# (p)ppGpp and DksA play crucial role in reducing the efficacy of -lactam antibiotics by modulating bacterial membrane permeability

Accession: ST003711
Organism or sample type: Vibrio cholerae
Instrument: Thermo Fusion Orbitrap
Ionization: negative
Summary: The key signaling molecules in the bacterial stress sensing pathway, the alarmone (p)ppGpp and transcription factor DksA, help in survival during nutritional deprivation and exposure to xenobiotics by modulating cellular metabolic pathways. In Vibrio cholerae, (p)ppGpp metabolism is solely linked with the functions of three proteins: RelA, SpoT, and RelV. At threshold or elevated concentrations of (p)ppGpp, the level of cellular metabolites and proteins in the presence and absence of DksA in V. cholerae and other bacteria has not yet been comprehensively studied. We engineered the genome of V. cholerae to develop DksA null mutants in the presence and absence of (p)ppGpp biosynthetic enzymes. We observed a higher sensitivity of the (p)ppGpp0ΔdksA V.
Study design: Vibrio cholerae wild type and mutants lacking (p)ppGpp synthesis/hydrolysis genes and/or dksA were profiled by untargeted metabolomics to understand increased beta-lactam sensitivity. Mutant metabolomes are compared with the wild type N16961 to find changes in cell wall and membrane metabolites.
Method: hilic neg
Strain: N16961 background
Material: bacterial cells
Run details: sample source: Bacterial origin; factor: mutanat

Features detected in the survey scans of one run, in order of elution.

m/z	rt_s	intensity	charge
555.847	180	1.8e4	-
334.049	180	1.8e4	-
354.020	180	1.7e4	-
407.982	180	1.6e4	-
719.686	180	1.5e4	-
431.987	180	1.4e4	-
356.018	180	1.2e4	-
372.024	180	9.8e3	-
359.071	180	9.7e3	-
157.051	180	4.6e3	-
323.035	182	3.1e4	-
133.014	182	1.2e4	-
163.061	182	1.1e4	-
326.209	182	9.4e3	-
377.183	182	8.5e3	-
85.999	182	5.6e3	-
357.215	184	5.4e4	1
390.204	184	3.5e4	-
224.068	184	2.5e4	-
284.054	184	1.9e4	-
393.191	184	1.2e4	-
300.749	184	1.2e4	-
177.092	184	1.1e4	-
213.186	184	9.2e3	-
172.061	184	8.6e3	-
462.591	184	7.1e3	-
366.770	184	5.5e3	-
199.038	186	1.7e4	-
467.244	186	1.4e4	1
988.109	186	1.1e4	-
223.082	186	8.0e3	-
157.037	186	8.0e3	-
585.509	186	5.6e3	-
416.848	186	4.8e3	-
458.262	186	4.6e3	-
302.172	188	3.9e4	-
74.025	188	3.2e4	-
88.040	188	3.2e4	-
387.225	188	1.8e4	-
338.149	188	8.9e3	-
158.912	188	6.5e3	-
136.040	188	6.4e3	-
562.484	188	6.3e3	-
267.233	188	5.3e3	-
241.217	189	3.1e4	-
336.158	189	2.4e4	-
197.009	189	2.3e4	-
99.009	189	2.3e4	-
229.156	189	2.1e4	-
390.294	189	1.9e4	-
269.249	189	1.6e4	-
359.716	189	1.6e4	-
144.030	189	1.3e4	-
375.131	189	1.3e4	-
296.100	189	1.0e4	-
255.124	189	9.0e3	-
672.410	189	7.6e3	-
636.417	189	7.4e3	-
493.605	189	6.3e3	-
125.035	189	6.3e3	-
676.404	189	5.5e3	-
408.947	189	5.4e3	-
502.657	189	5.1e3	-
129.092	191	3.3e4	-
332.183	191	2.8e4	-
444.247	191	2.6e4	-
272.162	191	2.2e4	-
85.029	191	2.0e4	-
250.973	191	1.5e4	-
362.084	191	1.5e4	-
261.125	191	1.3e4	-
507.581	191	1.1e4	-
686.387	191	1.0e4	-
314.731	191	9.8e3	-
780.287	191	8.0e3	-
209.854	191	7.3e3	-
212.075	191	7.1e3	-
511.576	191	6.5e3	-
293.003	191	5.5e3	-
161.045	193	3.9e4	-
141.924	193	2.9e4	-
257.089	193	2.5e4	-
134.943	193	1.9e4	-
162.940	193	1.7e4	-
171.066	193	1.7e4	-
87.045	193	1.7e4	-
98.967	193	1.6e4	-
324.133	193	1.6e4	-
164.839	193	1.4e4	-
258.146	193	1.1e4	-
320.085	193	1.0e4	-
143.035	193	9.7e3	-
361.713	193	9.0e3	-
406.949	193	8.3e3	-
126.017	193	7.8e3	-
160.911	193	7.7e3	-
972.135	193	7.7e3	-
147.030	193	7.7e3	-
433.649	193	7.4e3	-
583.511	193	7.3e3	-
782.284	193	7.2e3	-
127.076	193	7.2e3	-
567.537	193	6.8e3	-
124.040	193	6.4e3	-
118.969	193	6.3e3	-
183.103	193	6.0e3	-
491.607	193	5.5e3	-
240.798	193	5.3e3	-
157.123	195	5.4e4	-
119.947	195	5.0e4	-
211.001	195	4.5e4	-
137.918	195	2.3e4	-
205.160	195	2.2e4	-
690.381	195	2.0e4	-
688.383	195	1.7e4	-
297.244	195	1.4e4	-
285.783	195	1.2e4	-
279.233	195	1.2e4	-
109.041	195	1.2e4	-
357.719	195	1.0e4	-
702.360	195	9.8e3	-
283.786	195	9.8e3	-
509.578	195	9.3e3	-
278.822	195	9.0e3	-
674.407	195	8.8e3	-
762.316	195	8.7e3	-
156.067	195	8.0e3	-
139.975	195	7.7e3	-
382.886	195	7.4e3	-
312.734	195	7.4e3	-
277.992	195	7.1e3	-
435.646	195	6.2e3	-
118.927	195	6.0e3	-
768.308	195	5.8e3	-
173.004	195	5.7e3	-
974.132	195	5.7e3	-
202.960	195	4.8e3	-
316.728	195	4.7e3	-
247.170	196	4.0e4	-
146.966	196	2.5e4	-
120.928	196	2.3e4	-
327.095	196	1.9e4	-
704.358	196	1.9e4	-
121.944	196	1.9e4	-
268.793	196	1.4e4	-
986.111	196	1.4e4	-
764.314	196	1.2e4	-
342.726	196	1.1e4	-
990.106	196	1.1e4	-
292.838	196	8.2e3	-
343.742	196	6.8e3	-
136.997	196	6.5e3	-
280.812	196	6.4e3	-
657.444	196	5.9e3	-
344.723	196	5.7e3	-
120.929	196	4.9e3	-
164.839	198	2.0e4	-
102.957	198	1.8e4	-
262.039	198	1.8e4	-
318.167	198	1.6e4	-
166.051	198	1.5e4	-
266.796	198	1.3e4	-
300.869	198	1.1e4	-
276.825	198	1.0e4	-
290.841	198	1.0e4	-
104.954	198	7.1e3	-
93.034	198	7.0e3	-
322.081	198	6.5e3	-
228.051	198	6.2e3	-
253.827	198	5.3e3	-
286.854	198	5.0e3	-
163.040	198	4.9e3	-
219.175	198	4.8e3	-
185.022	200	3.2e4	-
171.139	200	2.8e4	-
219.979	200	1.8e4	-
108.021	200	7.3e3	-
227.005	200	4.7e3	-
200.174	200	4.7e3	-
173.118	200	4.7e3	-
490.869	202	4.5e4	-
488.871	202	3.7e4	-
564.801	202	1.9e4	-
562.804	202	1.5e4	-
638.734	202	1.4e4	-
566.799	202	1.2e4	-
474.895	202	1.2e4	-
526.845	202	1.2e4	-
397.080	202	1.1e4	-
600.778	202	8.3e3	-
676.708	202	8.3e3	-
546.830	202	8.1e3	-
104.035	202	6.6e3	-
452.913	204	3.8e4	-
450.915	204	3.4e4	-
492.866	204	2.1e4	-
454.910	204	1.6e4	-
400.962	204	1.6e4	-
472.898	204	1.4e4	-
640.731	204	9.5e3	-
512.916	204	9.3e3	-
267.017	204	8.9e3	-
434.942	204	7.7e3	-
514.913	204	6.9e3	-
436.939	204	6.4e3	-
524.848	204	6.2e3	-
908.812	204	5.4e3	-
118.041	204	5.3e3	-
414.127	205	3.5e4	-
254.080	205	3.4e4	-
93.046	205	2.2e4	-
256.078	205	1.2e4	-
868.860	205	1.2e4	-
722.991	205	1.1e4	-
267.028	205	1.1e4	-
522.945	205	9.5e3	-
380.977	205	9.2e3	-
760.947	205	8.6e3	-
832.883	205	8.3e3	-
450.015	205	5.1e3	-
610.091	207	2.2e4	-
267.124	207	1.6e4	-
706.999	207	9.9e3	-
598.150	207	9.5e3	-
742.976	207	8.4e3	-
935.126	207	6.2e3	-
546.989	207	5.2e3	-
103.040	209	3.7e4	-
335.061	209	3.6e4	-
398.965	209	1.9e4	-
445.121	209	1.7e4	1
344.007	209	1.5e4	-
244.130	209	1.1e4	-
724.971	209	9.2e3	-
267.024	209	8.9e3	-
612.088	209	8.6e3	-
326.036	209	7.8e3	-
655.114	209	5.5e3	-
759.953	209	5.4e3	-
352.090	209	5.4e3	-
641.098	209	5.2e3	-
366.047	209	4.7e3	-
187.098	211	4.8e4	-
685.017	211	4.7e4	1
349.077	211	4.5e4	1
378.980	211	4.4e4	-
877.168	211	4.2e4	-
720.976	211	3.4e4	1
720.994	211	2.5e4	-
631.069	211	2.4e4	1
803.236	211	2.4e4	1
657.072	211	2.2e4	1
593.113	211	2.0e4	1
267.129	211	1.9e4	-
756.952	211	1.7e4	1
270.081	211	1.6e4	-
265.920	211	1.4e4	-
268.235	211	1.3e4	-
796.905	211	1.0e4	1
778.934	211	6.4e3	-
441.958	211	6.4e3	-
213.150	211	5.4e3	-
449.012	212	3.4e4	-
424.968	212	3.0e4	-
200.056	212	3.0e4	-
438.983	212	2.4e4	1
557.136	212	2.2e4	1
267.114	212	1.9e4	-
265.916	212	1.9e4	-
268.239	212	1.8e4	-
426.965	212	1.7e4	-
951.101	212	1.6e4	1
879.168	212	1.6e4	-
915.122	212	1.5e4	1
705.002	212	1.3e4	-
667.046	212	1.2e4	-
649.058	212	9.5e3	-
669.043	212	8.1e3	-
870.857	212	7.7e3	-
740.979	212	7.7e3	-
745.020	212	6.8e3	-
342.003	212	6.5e3	-
636.106	212	6.3e3	-
611.084	214	3.6e4	-
152.996	214	3.0e4	-
758.949	214	2.1e4	-
368.025	214	2.1e4	-
841.191	214	2.0e4	1
331.073	214	2.0e4	-
684.023	214	1.4e4	-
348.998	214	1.0e4	-
267.119	214	1.0e4	-
794.908	214	1.0e4	-
345.001	214	8.5e3	-
710.039	214	8.0e3	-
302.172	214	7.5e3	-
385.009	214	7.3e3	-
733.002	214	6.0e3	-
293.003	214	5.5e3	-
987.077	214	5.3e3	-
325.032	216	5.4e4	-
718.997	216	2.5e4	1
229.083	216	1.4e4	-
201.124	216	1.2e4	-
879.144	216	1.1e4	-
839.212	216	1.1e4	-
433.038	216	9.7e3	-
408.994	216	7.1e3	-
723.976	216	7.0e3	-
595.110	216	6.6e3	-
703.022	216	6.2e3	-
282.085	216	6.1e3	-
265.058	216	5.7e3	-
222.063	216	5.3e3	-
267.331	216	5.2e3	-
419.023	216	5.0e3	-
396.116	218	4.1e4	1
115.004	218	3.4e4	-
304.048	218	2.5e4	-
671.088	218	1.8e4	-
463.028	218	1.8e4	-
878.171	218	1.7e4	-
135.045	218	1.4e4	-
306.045	218	1.1e4	-
648.064	218	8.7e3	-
132.030	218	8.7e3	-
274.141	218	8.5e3	-
164.012	218	8.1e3	-
532.974	218	7.7e3	-
290.874	218	6.9e3	-
266.818	218	6.5e3	-
187.109	218	5.6e3	-
336.064	218	4.8e3	-
755.049	218	4.6e3	-
267.033	219	1.8e4	-
434.996	219	1.8e4	-
327.029	219	1.7e4	-
232.083	219	1.7e4	-
201.968	219	1.2e4	-
731.004	219	1.0e4	-
434.072	219	9.9e3	-
347.000	219	9.5e3	-
288.877	219	7.9e3	-
508.005	219	7.9e3	-
508.929	219	6.6e3	-
404.002	219	6.2e3	-
451.010	219	5.6e3	-
379.983	219	5.0e3	-
377.986	221	7.4e3	-
352.051	221	6.8e3	-
418.123	223	1.1e4	-
415.942	223	9.3e3	-
500.898	223	8.6e3	-
423.009	223	6.3e3	-
361.009	223	5.2e3	-
85.004	223	4.9e3	-
605.960	223	4.8e3	-
565.988	225	2.2e4	-
567.986	225	1.5e4	-
456.079	225	1.4e4	-
603.962	225	1.4e4	-
601.965	225	1.2e4	-
530.012	225	1.2e4	-
492.056	225	1.0e4	-
528.032	225	9.3e3	-
530.029	225	8.1e3	-
169.877	225	7.3e3	-
362.084	225	5.1e3	-
641.918	227	1.2e4	-
639.921	227	9.8e3	-
336.159	227	9.1e3	-
715.851	227	8.9e3	-
713.854	227	8.3e3	-
221.046	227	8.0e3	-
296.100	228	3.3e4	-
248.019	228	1.7e4	-
218.030	228	9.0e3	-
196.048	228	5.7e3	-
108.021	228	5.3e3	-
102.064	228	5.2e3	-
297.907	230	4.9e4	-
319.907	230	3.0e4	-
164.839	230	1.2e4	-
301.902	230	8.8e3	-
303.933	230	6.4e3	-
166.834	230	5.8e3	-
331.981	230	5.6e3	-
143.035	230	5.4e3	-
335.881	232	5.3e4	-
94.925	232	5.0e4	-
261.949	232	2.1e4	-
243.978	232	2.1e4	-
307.936	232	2.0e4	-
337.879	232	2.0e4	-
208.001	232	1.4e4	-
262.039	232	1.0e4	-
560.863	232	9.5e3	-
373.837	232	9.2e3	-
283.931	232	8.7e3	-
257.240	232	8.5e3	-
